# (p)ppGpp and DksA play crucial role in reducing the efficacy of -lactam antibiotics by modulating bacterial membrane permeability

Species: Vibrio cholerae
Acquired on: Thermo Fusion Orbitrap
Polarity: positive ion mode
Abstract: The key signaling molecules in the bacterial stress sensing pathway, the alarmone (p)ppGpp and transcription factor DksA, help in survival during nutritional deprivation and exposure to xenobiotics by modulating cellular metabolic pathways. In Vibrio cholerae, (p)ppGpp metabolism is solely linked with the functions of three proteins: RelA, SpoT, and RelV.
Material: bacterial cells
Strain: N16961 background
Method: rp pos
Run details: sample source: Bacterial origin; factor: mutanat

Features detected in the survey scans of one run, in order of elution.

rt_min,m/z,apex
11.01,593.514,1.3e4
11.01,445.171,1.3e4
11.01,515.261,1.3e4
11.01,735.190,1.2e4
11.01,746.492,1.2e4
11.01,552.497,1.1e4
11.01,289.216,1.0e4
11.01,257.190,9.7e3
11.01,467.277,8.7e3
11.01,240.165,6.4e3
11.03,339.289,1.2e4
11.03,821.529,1.0e4
11.03,742.470,9.2e3
11.03,759.574,8.4e3
11.03,603.535,8.1e3
11.03,313.199,7.9e3
11.03,721.832,7.8e3
11.03,319.033,6.7e3
11.06,385.725,1.4e4
11.06,752.521,1.3e4
11.06,271.206,1.0e4
11.06,281.048,1.0e4
11.06,273.221,1.0e4
11.06,785.465,9.1e3
11.09,582.509,1.4e4
11.09,560.471,9.7e3
11.09,356.235,9.0e3
11.09,373.297,8.1e3
11.09,568.502,7.2e3
11.09,97.101,6.5e3
11.12,451.426,1.7e4
11.12,587.465,1.2e4
11.12,560.416,8.6e3
11.12,725.981,8.1e3
11.15,730.475,9.9e3
11.15,277.180,6.8e3
11.18,162.991,1.7e4
11.18,734.532,1.2e4
11.18,181.159,6.2e3
11.21,522.356,1.7e4
11.21,337.707,1.1e4
11.21,715.001,8.1e3
11.21,316.309,7.3e3
11.24,677.497,1.7e4
11.24,588.501,1.2e4
11.24,371.719,7.5e3
11.24,179.143,6.9e3
11.24,730.975,6.8e3
11.24,81.017,6.4e3
11.24,118.086,6.0e3
11.24,700.482,5.6e3
11.27,690.695,1.1e4
11.27,358.242,1.1e4
11.27,732.516,9.6e3
11.27,851.576,8.1e3
11.30,366.727,1.3e4
11.30,685.509,1.2e4
11.30,763.594,1.1e4
11.33,696.367,1.7e4
11.33,686.704,1.7e4
11.33,311.164,1.6e4
11.33,350.327,1.1e4
11.33,366.235,9.1e3
11.33,283.175,8.0e3
11.33,239.149,7.0e3
11.36,597.521,1.2e4
11.36,689.401,1.0e4
11.36,374.715,1.0e4
11.39,172.751,1.6e4
11.39,689.438,9.3e3
11.39,172.753,8.0e3
11.39,395.749,6.7e3
11.39,791.434,5.8e3
11.42,285.221,9.4e3
11.42,716.964,7.6e3
11.42,351.251,7.4e3
11.42,729.468,7.4e3
11.42,722.561,5.4e3
11.45,403.738,1.3e4
11.45,473.337,1.0e4
11.48,774.457,1.6e4
11.48,368.425,1.6e4
11.48,480.550,1.4e4
11.48,553.369,1.2e4
11.48,517.420,1.0e4
11.48,758.480,1.0e4
11.48,699.595,9.7e3
11.48,603.917,8.4e3
11.48,602.482,6.3e3
11.48,130.963,6.2e3
11.51,537.878,1.6e4
11.51,725.982,9.7e3
11.51,578.523,8.5e3
11.51,979.995,5.9e3
11.51,371.327,5.5e3
11.54,662.476,1.7e4
11.54,515.865,1.7e4
11.54,760.547,1.2e4
11.54,472.835,1.1e4
11.54,474.348,1.1e4
